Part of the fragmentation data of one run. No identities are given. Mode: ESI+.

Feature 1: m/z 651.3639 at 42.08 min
165.033 ... 11 / 241.065 ... 6 / 297.128 ... 8 / 353.191 ... 88 / 539.238 ... 18 / 595.302 ... 94 / 651.364 ... 100

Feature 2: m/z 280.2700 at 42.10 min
95.087 ... 5 / 109.102 ... 6 / 114.093 ... 4 / 123.118 ... 5 / 128.108 ... 4 / 142.124 ... 4 / 149.134 ... 4 / 151.150 ... 4 /
163.150 ... 4 / 165.166 ... 5 / 179.181 ... 4 / 245.229 ... 33 / 263.240 ... 52 / 280.267 ... 100

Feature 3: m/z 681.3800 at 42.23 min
195.114 ... 14 / 310.086 ... 7 / 311.204 ... 7 / 323.243 ... 14 / 372.189 ... 18 / 621.300 ... 8 / 622.442 ... 100 / 623.415 ... 7 /
625.535 ... 6 / 635.483 ... 11 / 636.407 ... 58 / 645.828 ... 7 / 649.364 ... 6 / 663.504 ... 15

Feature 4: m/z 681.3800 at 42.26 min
195.114 ... 13 / 310.108 ... 15 / 311.182 ... 11 / 323.211 ... 11 / 372.391 ... 13 / 476.698 ... 12 / 621.444 ... 36 / 622.459 ... 100 /
623.328 ... 17 / 628.469 ... 16 / 636.418 ... 30 / 637.303 ... 13 / 663.413 ... 29 / 672.529 ... 9

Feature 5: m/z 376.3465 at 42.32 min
91.055 ... 42 / 163.017 ... 23 / 175.016 ... 13 / 245.000 ... 45 / 263.049 ... 17 / 264.053 ... 36 / 319.114 ... 23 / 320.116 ... 100 /
321.032 ... 92

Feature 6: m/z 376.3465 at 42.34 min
112.089 ... 4 / 209.060 ... 4 / 319.103 ... 13 / 320.101 ... 59 / 321.096 ... 100 / 330.247 ... 4 / 345.186 ... 5 / 358.405 ... 16 /
359.413 ... 37

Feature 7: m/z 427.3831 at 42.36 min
96.082 ... 46 / 106.004 ... 39 / 109.102 ... 100 / 111.047 ... 41 / 111.118 ... 65 / 194.768 ... 44 / 207.895 ... 36 / 215.206 ... 45 /
229.006 ... 54 / 244.751 ... 44 / 404.342 ... 43 / 409.307 ... 65 / 409.348 ... 42 / 425.380 ... 43

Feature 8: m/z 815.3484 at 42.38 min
116.969 ... 62 / 184.075 ... 28 / 185.080 ... 4 / 195.038 ... 100 / 311.296 ... 4

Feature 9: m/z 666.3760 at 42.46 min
271.209 ... 6 / 279.117 ... 8 / 335.180 ... 11 / 433.159 ... 5 / 453.127 ... 6 / 509.191 ... 36 / 565.254 ... 16 / 621.317 ... 100

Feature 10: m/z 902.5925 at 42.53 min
309.301 ... 7 / 544.185 ... 7 / 603.704 ... 100 / 611.457 ... 9 / 625.478 ... 10 / 652.540 ... 15 / 708.414 ... 12 / 741.065 ... 11 /
828.596 ... 12 / 858.491 ... 7 / 874.152 ... 10 / 884.461 ... 11 / 885.645 ... 17 / 888.997 ... 8

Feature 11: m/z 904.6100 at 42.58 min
443.238 ... 56 / 603.435 ... 99 / 605.529 ... 63 / 619.746 ... 53 / 621.343 ... 100 / 623.273 ... 64 / 637.490 ... 41 / 669.311 ... 50 /
819.492 ... 44 / 843.117 ... 43 / 844.521 ... 51 / 869.402 ... 79 / 886.877 ... 79 / 887.681 ... 95

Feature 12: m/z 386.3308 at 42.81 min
95.086 ... 4 / 95.122 ... 4 / 111.118 ... 5 / 159.118 ... 4 / 233.040 ... 7 / 293.072 ... 4 / 311.087 ... 100 / 326.185 ... 33 /
368.340 ... 11

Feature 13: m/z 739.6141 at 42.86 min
195.960 ... 12 / 213.128 ... 19 / 214.132 ... 16 / 342.139 ... 13 / 388.667 ... 13 / 506.160 ... 13 / 517.258 ... 13 / 532.283 ... 40 /
532.997 ... 11 / 533.286 ... 100 / 548.268 ... 15 / 549.282 ... 44 / 562.783 ... 15 / 683.355 ... 28

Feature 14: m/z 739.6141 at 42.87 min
455.179 ... 8 / 521.430 ... 16 / 522.258 ... 16 / 532.232 ... 28 / 533.283 ... 66 / 548.291 ... 28 / 549.298 ... 48 / 550.229 ... 19 /
598.620 ... 16 / 679.376 ... 11 / 682.413 ... 14 / 683.421 ... 100 / 684.349 ... 8 / 721.641 ... 14

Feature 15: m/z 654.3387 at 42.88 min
133.087 ... 10 / 190.087 ... 7 / 235.024 ... 5 / 268.855 ... 6 / 311.297 ... 100 / 332.371 ... 5 / 409.063 ... 7 / 418.167 ... 12 /
419.173 ... 8 / 542.164 ... 23 / 581.254 ... 12 / 597.225 ... 10 / 598.230 ... 56 / 637.301 ... 8

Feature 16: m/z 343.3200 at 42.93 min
81.090 ... 20 / 83.110 ... 18 / 95.068 ... 29 / 97.082 ... 31 / 109.055 ... 23 / 111.107 ... 18 / 123.089 ... 18 / 250.223 ... 15 /
267.251 ... 17 / 268.240 ... 54 / 269.262 ... 15 / 285.278 ... 20 / 286.242 ... 100 / 287.225 ... 37

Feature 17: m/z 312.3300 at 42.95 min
275.282 ... 4 / 276.283 ... 16 / 277.319 ... 46 / 294.319 ... 28 / 295.298 ... 100

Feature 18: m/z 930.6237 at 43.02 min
313.253 ... 16 / 581.387 ... 19 / 621.457 ... 100 / 623.540 ... 22 / 740.381 ... 20 / 751.082 ... 38 / 797.552 ... 19 / 799.874 ... 25 /
843.137 ... 18 / 864.496 ... 34 / 867.441 ... 18 / 871.239 ... 15 / 912.838 ... 41 / 913.457 ... 62

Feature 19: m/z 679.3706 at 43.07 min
187.028 ... 33 / 400.311 ... 27 / 433.439 ... 37 / 481.400 ... 76 / 527.345 ... 35 / 546.295 ... 65 / 575.783 ... 64 / 591.601 ... 27 /
605.159 ... 100 / 624.036 ... 54 / 644.524 ... 25 / 651.299 ... 25 / 661.759 ... 80 / 662.553 ... 39

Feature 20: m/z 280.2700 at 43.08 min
95.087 ... 6 / 109.103 ... 7 / 114.093 ... 4 / 123.118 ... 5 / 128.109 ... 5 / 137.134 ... 4 / 149.134 ... 4 / 151.150 ... 4 /
163.150 ... 4 / 165.166 ... 5 / 179.182 ... 5 / 245.229 ... 33 / 263.240 ... 56 / 280.267 ... 100

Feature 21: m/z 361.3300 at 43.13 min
91.055 ... 40 / 95.087 ... 59 / 109.102 ... 62 / 117.011 ... 52 / 122.097 ... 31 / 147.021 ... 40 / 165.033 ... 52 / 170.116 ... 30 /
223.054 ... 59 / 229.013 ... 26 / 269.306 ... 39 / 305.037 ... 100 / 333.667 ... 30 / 343.305 ... 32

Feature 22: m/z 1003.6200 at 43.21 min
390.186 ... 13 / 643.365 ... 25 / 644.309 ... 24 / 645.386 ... 100 / 678.620 ... 13 / 696.252 ... 12 / 759.846 ... 19 / 918.682 ... 18 /
944.776 ... 16 / 947.643 ... 22 / 957.671 ... 16 / 965.698 ... 13 / 972.532 ... 13 / 985.572 ... 12

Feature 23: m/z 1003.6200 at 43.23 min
493.295 ... 31 / 622.029 ... 39 / 644.387 ... 45 / 767.736 ... 26 / 805.789 ... 21 / 873.849 ... 48 / 918.366 ... 97 / 919.707 ... 24 /
929.896 ... 23 / 943.687 ... 50 / 959.617 ... 100 / 967.646 ... 30 / 968.699 ... 23 / 986.807 ... 26

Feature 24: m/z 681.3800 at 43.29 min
323.236 ... 100 / 340.384 ... 13 / 341.241 ... 10 / 397.236 ... 76 / 415.397 ... 6 / 621.335 ... 6 / 622.422 ... 61 / 625.586 ... 6 /
637.346 ... 6 / 645.406 ... 10 / 651.565 ... 10 / 663.659 ... 22 / 664.744 ... 11 / 672.670 ... 21

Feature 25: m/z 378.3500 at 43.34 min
112.077 ... 14 / 114.129 ... 16 / 116.108 ... 9 / 123.118 ... 4 / 164.012 ... 4 / 214.131 ... 4 / 217.006 ... 5 / 244.833 ... 5 /
245.162 ... 17 / 260.987 ... 5 / 319.367 ... 4 / 321.036 ... 7 / 322.036 ... 32 / 378.345 ... 100

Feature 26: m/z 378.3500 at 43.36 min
114.127 ... 13 / 224.135 ... 14 / 245.164 ... 26 / 267.227 ... 9 / 294.309 ... 11 / 307.281 ... 15 / 311.224 ... 29 / 318.271 ... 8 /
320.996 ... 29 / 322.177 ... 74 / 323.208 ... 19 / 341.314 ... 9 / 360.372 ... 72 / 361.306 ... 100

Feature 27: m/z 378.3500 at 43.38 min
213.273 ... 9 / 221.212 ... 8 / 244.800 ... 9 / 261.248 ... 8 / 266.329 ... 8 / 294.345 ... 10 / 305.247 ... 8 / 311.244 ... 27 /
321.134 ... 14 / 322.146 ... 56 / 323.151 ... 17 / 343.349 ... 12 / 360.426 ... 65 / 361.380 ... 100

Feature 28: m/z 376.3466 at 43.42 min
320.100 ... 10 / 321.194 ... 12 / 358.054 ... 5 / 359.327 ... 100

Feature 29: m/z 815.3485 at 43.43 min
116.969 ... 26 / 184.075 ... 63 / 185.079 ... 6 / 195.038 ... 100

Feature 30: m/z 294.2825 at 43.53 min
151.170 ... 11 / 161.126 ... 11 / 168.157 ... 19 / 170.164 ... 10 / 175.165 ... 10 / 182.160 ... 24 / 193.210 ... 9 / 196.187 ... 14 /
210.147 ... 20 / 259.245 ... 52 / 265.289 ... 36 / 275.290 ... 13 / 276.300 ... 96 / 277.214 ... 100

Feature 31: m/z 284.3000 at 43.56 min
102.129 ... 8 / 114.155 ... 8 / 137.162 ... 6 / 149.100 ... 5 / 158.031 ... 5 / 164.090 ... 6 / 214.201 ... 5 / 242.212 ... 5 /
248.296 ... 21 / 249.248 ... 64 / 266.219 ... 17 / 267.248 ... 100

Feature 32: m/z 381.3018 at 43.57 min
309.275 ... 5 / 323.164 ... 2 / 324.291 ... 3 / 345.336 ... 2 / 363.333 ... 48 / 364.245 ... 3 / 381.308 ... 100

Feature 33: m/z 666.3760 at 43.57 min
215.145 ... 8 / 223.054 ... 18 / 271.209 ... 12 / 279.117 ... 23 / 335.181 ... 9 / 433.159 ... 28 / 453.128 ... 21 / 509.191 ... 54 /
565.253 ... 8 / 621.317 ... 100

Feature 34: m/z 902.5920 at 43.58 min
307.102 ... 4 / 433.341 ... 5 / 567.375 ... 4 / 601.491 ... 5 / 603.579 ... 100 / 604.580 ... 7 / 605.529 ... 5 / 621.314 ... 12 /
820.609 ... 8 / 822.019 ... 6 / 842.712 ... 4 / 857.576 ... 4 / 885.062 ... 14 / 885.902 ... 16

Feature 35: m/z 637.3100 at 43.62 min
393.091 ... 6 / 525.185 ... 19 / 581.249 ... 100 / 637.312 ... 39

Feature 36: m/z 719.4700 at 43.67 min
184.075 ... 100 / 185.079 ... 12 / 191.145 ... 21 / 192.148 ... 11

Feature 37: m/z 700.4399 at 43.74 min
311.358 ... 7 / 331.948 ... 6 / 337.384 ... 17 / 364.321 ... 64 / 390.399 ... 26 / 416.277 ... 16 / 447.730 ... 8 / 482.285 ... 40 /
509.417 ... 15 / 510.448 ... 13 / 644.479 ... 46 / 665.581 ... 6 / 682.612 ... 100 / 683.668 ... 17

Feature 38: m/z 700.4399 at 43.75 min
264.107 ... 7 / 337.220 ... 11 / 364.307 ... 30 / 390.311 ... 36 / 416.210 ... 12 / 482.263 ... 33 / 509.247 ... 10 / 510.374 ... 8 /
595.544 ... 9 / 613.185 ... 9 / 644.352 ... 45 / 655.315 ... 11 / 682.384 ... 100 / 683.449 ... 24

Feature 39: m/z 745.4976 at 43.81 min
135.082 ... 11 / 149.097 ... 4 / 184.075 ... 33 / 191.145 ... 100 / 298.313 ... 5 / 604.544 ... 9

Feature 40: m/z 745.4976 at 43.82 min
184.031 ... 14 / 191.082 ... 77 / 219.156 ... 39 / 298.304 ... 9 / 410.299 ... 36 / 508.318 ... 11 / 532.219 ... 45 / 588.241 ... 42 /
604.601 ... 100 / 643.807 ... 10 / 644.445 ... 97 / 700.467 ... 97 / 727.518 ... 10 / 728.552 ... 15

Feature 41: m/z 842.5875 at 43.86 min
406.654 ... 17 / 529.616 ... 17 / 558.410 ... 19 / 657.727 ... 28 / 701.696 ... 18 / 702.692 ... 25 / 722.536 ... 100 / 779.575 ... 25 /
787.326 ... 39 / 798.604 ... 16 / 807.656 ... 21 / 819.983 ... 20 / 824.505 ... 97 / 825.714 ... 62

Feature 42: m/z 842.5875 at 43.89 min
701.839 ... 15 / 703.240 ... 18 / 722.436 ... 93 / 742.689 ... 16 / 781.270 ... 15 / 784.224 ... 18 / 787.462 ... 19 / 807.683 ... 21 /
824.500 ... 100 / 825.293 ... 26 / 826.128 ... 32 / 833.234 ... 17 / 833.872 ... 19 / 834.680 ... 18

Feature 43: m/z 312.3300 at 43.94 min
200.194 ... 4 / 239.197 ... 4 / 240.286 ... 22 / 256.317 ... 4 / 258.232 ... 15 / 276.268 ... 7 / 277.273 ... 46 / 294.268 ... 12 /
295.265 ... 91 / 312.332 ... 100

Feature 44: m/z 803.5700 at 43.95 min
203.130 ... 7 / 219.098 ... 100 / 220.107 ... 81 / 221.111 ... 20 / 562.394 ... 5 / 729.599 ... 7 / 730.412 ... 8 / 784.635 ... 4 /
785.842 ... 27 / 786.610 ... 39 / 803.558 ... 5

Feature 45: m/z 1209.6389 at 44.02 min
421.858 ... 9 / 520.523 ... 4 / 930.726 ... 4 / 970.056 ... 5 / 991.378 ... 5 / 1024.211 ... 35 / 1024.853 ... 4 / 1062.546 ... 43 /
1080.398 ... 100 / 1118.512 ... 8 / 1136.254 ... 6 / 1153.737 ... 5 / 1191.839 ... 20 / 1192.578 ... 6

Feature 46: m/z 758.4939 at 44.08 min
184.006 ... 100 / 280.961 ... 6 / 311.317 ... 5 / 312.285 ... 11 / 617.673 ... 10 / 639.424 ... 5 / 740.577 ... 4 / 741.412 ... 7

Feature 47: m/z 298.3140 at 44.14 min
86.072 ... 6 / 139.099 ... 5 / 143.147 ... 5 / 182.223 ... 5 / 213.225 ... 5 / 239.252 ... 9 / 242.303 ... 17 / 243.247 ... 11 /
244.255 ... 7 / 245.190 ... 10 / 252.111 ... 10 / 263.299 ... 54 / 280.251 ... 100 / 281.251 ... 83

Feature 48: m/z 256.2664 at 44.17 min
83.105 ... 38 / 88.125 ... 100 / 102.105 ... 75 / 114.153 ... 21 / 143.981 ... 20 / 151.112 ... 27 / 158.170 ... 37 / 172.110 ... 59 /
185.218 ... 22 / 196.181 ... 45 / 210.187 ... 55 / 214.204 ... 41 / 238.117 ... 35 / 239.247 ... 38

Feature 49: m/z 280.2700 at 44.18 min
95.087 ... 7 / 109.102 ... 7 / 114.093 ... 5 / 123.118 ... 5 / 128.108 ... 5 / 137.134 ... 4 / 142.124 ... 4 / 149.134 ... 4 /
151.150 ... 4 / 165.166 ... 6 / 179.181 ... 4 / 245.229 ... 34 / 263.240 ... 55 / 280.267 ... 100

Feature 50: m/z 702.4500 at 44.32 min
184.101 ... 24 / 310.307 ... 5 / 313.165 ... 18 / 339.318 ... 23 / 364.237 ... 100 / 365.279 ... 4 / 390.291 ... 83 / 447.280 ... 6 /
561.938 ... 9 / 639.572 ... 4 / 657.465 ... 12 / 667.652 ... 7 / 684.509 ... 34 / 685.556 ... 14

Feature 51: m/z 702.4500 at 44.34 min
184.090 ... 18 / 339.408 ... 24 / 364.243 ... 100 / 390.313 ... 66 / 447.360 ... 5 / 503.234 ... 4 / 561.621 ... 12 / 590.588 ... 5 /
639.063 ... 5 / 646.435 ... 10 / 657.589 ... 9 / 667.549 ... 9 / 684.635 ... 27 / 685.575 ... 15

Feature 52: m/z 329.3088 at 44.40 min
95.087 ... 5 / 98.985 ... 100 / 109.102 ... 4 / 147.118 ... 5 / 161.135 ... 8 / 174.994 ... 15 / 195.038 ... 25 / 268.267 ... 25

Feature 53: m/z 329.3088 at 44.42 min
147.049 ... 6 / 175.063 ... 15 / 177.078 ... 6 / 189.107 ... 8 / 217.263 ... 8 / 245.277 ... 10 / 250.905 ... 44 / 252.197 ... 8 /
252.971 ... 100 / 254.023 ... 6 / 257.213 ... 14 / 268.311 ... 19 / 311.314 ... 100 / 312.278 ... 14

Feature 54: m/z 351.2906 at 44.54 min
111.090 ... 10 / 125.104 ... 5 / 165.177 ... 4 / 179.205 ... 7 / 193.219 ... 8 / 221.200 ... 6 / 267.266 ... 14 / 281.346 ... 6 /
291.290 ... 6 / 305.346 ... 6 / 319.334 ... 4 / 323.310 ... 4 / 333.346 ... 100 / 334.270 ... 16

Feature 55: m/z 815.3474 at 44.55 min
116.969 ... 26 / 184.075 ... 100 / 185.079 ... 9 / 195.038 ... 98 / 219.178 ... 6

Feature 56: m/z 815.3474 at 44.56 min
184.043 ... 13 / 194.988 ... 100 / 556.383 ... 5 / 630.721 ... 7 / 796.692 ... 6 / 797.710 ... 10 / 798.571 ... 4

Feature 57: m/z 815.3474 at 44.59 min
183.973 ... 19 / 194.966 ... 100 / 219.180 ... 5 / 556.329 ... 9 / 612.202 ... 6 / 630.764 ... 7 / 686.433 ... 5 / 771.861 ... 5 /
797.476 ... 10 / 798.521 ... 4

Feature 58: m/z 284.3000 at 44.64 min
129.916 ... 6 / 158.145 ... 7 / 166.150 ... 4 / 172.173 ... 6 / 178.193 ... 4 / 183.173 ... 5 / 199.186 ... 7 / 247.200 ... 8 /
249.263 ... 48 / 266.275 ... 46 / 267.255 ... 100

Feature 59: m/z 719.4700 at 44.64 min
125.988 ... 5 / 135.082 ... 10 / 148.957 ... 4 / 149.095 ... 6 / 184.076 ... 20 / 191.145 ... 100 / 192.149 ... 67 / 193.151 ... 12 /
288.070 ... 5 / 338.139 ... 4 / 588.297 ... 6

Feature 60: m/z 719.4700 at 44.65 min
191.081 ... 5 / 645.450 ... 8 / 646.368 ... 28 / 701.872 ... 19 / 702.486 ... 100

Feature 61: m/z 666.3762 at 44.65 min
147.119 ... 5 / 215.145 ... 8 / 223.054 ... 23 / 271.209 ... 13 / 279.118 ... 24 / 335.181 ... 9 / 377.095 ... 5 / 433.159 ... 33 /
453.128 ... 27 / 509.191 ... 56 / 565.255 ... 7 / 621.317 ... 100

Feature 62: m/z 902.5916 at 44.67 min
577.540 ... 6 / 603.632 ... 100 / 604.441 ... 6 / 605.532 ... 5 / 618.432 ... 7 / 629.607 ... 6 / 661.314 ... 7 / 808.981 ... 12 /
812.520 ... 8 / 845.335 ... 8 / 870.701 ... 6 / 884.574 ... 24 / 885.337 ... 17 / 885.962 ... 22

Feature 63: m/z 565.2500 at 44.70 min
271.177 ... 9 / 279.087 ... 5 / 335.147 ... 17 / 453.185 ... 7 / 509.187 ... 100

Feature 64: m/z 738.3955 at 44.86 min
229.190 ... 4 / 548.276 ... 100 / 597.577 ... 10 / 682.251 ... 17 / 695.368 ... 10

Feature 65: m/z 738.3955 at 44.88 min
548.339 ... 100 / 597.551 ... 6 / 682.273 ... 21 / 695.571 ... 5

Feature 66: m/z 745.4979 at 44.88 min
135.082 ... 12 / 149.097 ... 5 / 184.075 ... 12 / 191.145 ... 100

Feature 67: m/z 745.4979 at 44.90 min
191.103 ... 52 / 219.192 ... 16 / 410.120 ... 36 / 508.360 ... 10 / 532.277 ... 43 / 587.828 ... 10 / 588.466 ... 24 / 604.528 ... 37 /
616.285 ... 14 / 643.818 ... 13 / 644.539 ... 66 / 700.418 ... 100 / 727.504 ... 9 / 728.527 ... 7

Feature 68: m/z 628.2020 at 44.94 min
223.116 ... 30 / 341.294 ... 100 / 342.370 ... 24 / 343.321 ... 10 / 344.238 ... 23 / 355.134 ... 25 / 371.077 ... 88 / 445.082 ... 37 /
572.393 ... 15 / 583.355 ... 14 / 593.230 ... 26 / 609.920 ... 20 / 610.658 ... 23 / 611.430 ... 48

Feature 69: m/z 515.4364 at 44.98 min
259.250 ... 6 / 403.307 ... 17 / 443.412 ... 9 / 459.263 ... 100 / 460.365 ... 12 / 471.474 ... 4 / 485.523 ... 6 / 497.422 ... 93 /
498.437 ... 22 / 506.755 ... 8

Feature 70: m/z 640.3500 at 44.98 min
117.056 ... 29 / 132.006 ... 6 / 311.298 ... 55 / 312.301 ... 64 / 313.305 ... 28 / 351.755 ... 6 / 388.202 ... 8 / 391.367 ... 6 /
434.168 ... 9 / 527.192 ... 13 / 528.192 ... 13 / 583.255 ... 33 / 584.258 ... 100 / 615.230 ... 6

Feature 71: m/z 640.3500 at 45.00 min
311.323 ... 36 / 312.294 ... 41 / 313.293 ... 7 / 433.187 ... 7 / 434.211 ... 11 / 505.240 ... 5 / 577.565 ... 6 / 583.291 ... 47 /
584.318 ... 100 / 585.349 ... 6 / 605.650 ... 9 / 614.362 ... 4 / 622.633 ... 7 / 623.383 ... 98

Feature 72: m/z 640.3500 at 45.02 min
311.275 ... 31 / 312.281 ... 45 / 313.272 ... 15 / 433.217 ... 7 / 434.253 ... 12 / 505.065 ... 8 / 527.073 ... 5 / 583.213 ... 31 /
584.235 ... 89 / 585.378 ... 8 / 621.684 ... 5 / 622.677 ... 23 / 623.339 ... 100 / 624.198 ... 5

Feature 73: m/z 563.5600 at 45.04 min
282.224 ... 100 / 491.423 ... 9 / 503.501 ... 5 / 507.150 ... 12 / 517.971 ... 4 / 545.465 ... 13 / 546.524 ... 5 / 547.184 ... 7

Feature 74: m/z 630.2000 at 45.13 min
346.306 ... 25 / 357.178 ... 20 / 371.259 ... 39 / 372.272 ... 20 / 373.175 ... 39 / 447.055 ... 46 / 523.948 ... 21 / 549.111 ... 21 /
567.429 ... 67 / 574.471 ... 33 / 595.376 ... 33 / 611.335 ... 20 / 612.544 ... 100 / 613.515 ... 51

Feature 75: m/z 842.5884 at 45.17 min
387.246 ... 45 / 505.443 ... 66 / 573.505 ... 72 / 587.739 ... 46 / 650.455 ... 45 / 701.725 ... 86 / 723.741 ... 44 / 757.343 ... 52 /
786.507 ... 61 / 798.567 ... 61 / 804.490 ... 100 / 807.762 ... 51 / 824.407 ... 44 / 825.503 ... 76

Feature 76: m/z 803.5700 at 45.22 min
203.098 ... 7 / 219.069 ... 100 / 220.090 ... 94 / 221.176 ... 20 / 413.344 ... 5 / 561.306 ... 5 / 562.320 ... 4 / 673.531 ... 4 /
729.427 ... 5 / 730.450 ... 9 / 785.298 ... 11 / 786.383 ... 55

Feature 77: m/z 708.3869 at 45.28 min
607.639 ... 5 / 621.431 ... 100 / 663.435 ... 64 / 667.346 ... 20

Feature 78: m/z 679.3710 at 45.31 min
184.135 ... 94 / 247.107 ... 46 / 332.221 ... 75 / 340.397 ... 59 / 487.543 ... 69 / 490.307 ... 100 / 517.461 ... 36 / 555.431 ... 62 /
621.415 ... 89 / 623.369 ... 33 / 637.411 ... 47 / 661.693 ... 97 / 662.502 ... 62 / 673.305 ... 60

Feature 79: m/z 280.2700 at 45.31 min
95.087 ... 7 / 109.102 ... 6 / 114.093 ... 4 / 123.118 ... 5 / 128.108 ... 4 / 142.124 ... 4 / 149.134 ... 4 / 151.150 ... 4 /
156.140 ... 4 / 165.166 ... 5 / 179.181 ... 4 / 245.229 ... 32 / 263.240 ... 56 / 280.267 ... 100

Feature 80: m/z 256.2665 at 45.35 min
83.046 ... 9 / 97.115 ... 28 / 125.160 ... 7 / 133.860 ... 8 / 144.103 ... 8 / 165.070 ... 12 / 171.120 ... 7 / 173.166 ... 13 /
174.220 ... 12 / 179.925 ... 10 / 206.181 ... 12 / 210.114 ... 15 / 228.189 ... 31 / 238.216 ... 100

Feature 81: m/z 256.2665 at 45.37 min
68.940 ... 16 / 85.107 ... 6 / 97.109 ... 18 / 114.146 ... 23 / 130.134 ... 7 / 186.209 ... 25 / 200.938 ... 9 / 206.043 ... 12 /
213.270 ... 8 / 224.076 ... 17 / 228.268 ... 12 / 238.188 ... 100 / 239.080 ... 40 / 241.104 ... 15

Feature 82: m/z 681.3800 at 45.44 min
195.026 ... 6 / 298.098 ... 4 / 621.488 ... 14 / 622.445 ... 100 / 623.611 ... 6 / 625.257 ... 11 / 628.154 ... 4 / 646.172 ... 7 /
663.543 ... 4 / 664.544 ... 8 / 672.737 ... 5

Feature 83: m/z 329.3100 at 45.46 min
175.156 ... 5 / 177.112 ... 11 / 251.056 ... 39 / 252.995 ... 100 / 257.213 ... 4 / 311.237 ... 58 / 312.257 ... 6

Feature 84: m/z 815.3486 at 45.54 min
116.969 ... 27 / 184.075 ... 18 / 195.038 ... 100

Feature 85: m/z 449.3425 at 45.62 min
291.298 ... 4 / 389.313 ... 5 / 393.154 ... 9 / 403.451 ... 4 / 413.483 ... 9 / 421.426 ... 13 / 431.360 ... 100 / 432.424 ... 17

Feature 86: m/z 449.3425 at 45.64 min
123.140 ... 5 / 375.461 ... 4 / 377.402 ... 4 / 393.043 ... 6 / 421.471 ... 8 / 431.398 ... 100 / 432.439 ... 16

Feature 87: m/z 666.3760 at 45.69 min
271.209 ... 6 / 279.118 ... 8 / 335.181 ... 11 / 433.158 ... 5 / 453.127 ... 6 / 509.191 ... 38 / 565.254 ... 16 / 621.317 ... 100

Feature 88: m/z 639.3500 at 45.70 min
117.056 ... 11 / 311.298 ... 26 / 312.301 ... 22 / 331.136 ... 5 / 393.091 ... 5 / 394.095 ... 10 / 395.094 ... 5 / 433.157 ... 9 /
526.190 ... 12 / 527.190 ... 22 / 582.252 ... 23 / 583.255 ... 100

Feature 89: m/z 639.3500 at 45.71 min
311.328 ... 25 / 312.313 ... 9 / 433.202 ... 7 / 582.285 ... 20 / 583.235 ... 100 / 584.278 ... 4 / 622.300 ... 100

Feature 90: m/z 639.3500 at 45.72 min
311.278 ... 20 / 312.264 ... 9 / 433.147 ... 10 / 582.326 ... 26 / 583.247 ... 100 / 621.628 ... 10 / 622.326 ... 81

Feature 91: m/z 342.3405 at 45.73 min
95.087 ... 100 / 97.102 ... 48 / 98.106 ... 37 / 109.102 ... 65 / 122.985 ... 26 / 126.836 ... 30 / 157.089 ... 28 / 201.910 ... 26 /
203.829 ... 29 / 256.855 ... 36 / 286.286 ... 77 / 311.811 ... 31

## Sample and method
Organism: Mus musculus
MS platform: LTQ Orbitrap Velos
Preparation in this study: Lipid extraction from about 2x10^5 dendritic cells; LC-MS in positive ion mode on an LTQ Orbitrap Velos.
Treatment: West Nile virus wild type (WNV-NY)
Time: 12 h
Material: dendritic cells
Method: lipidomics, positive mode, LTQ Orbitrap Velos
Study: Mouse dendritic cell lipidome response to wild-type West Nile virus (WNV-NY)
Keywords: omics, proteomics, West Nile virus
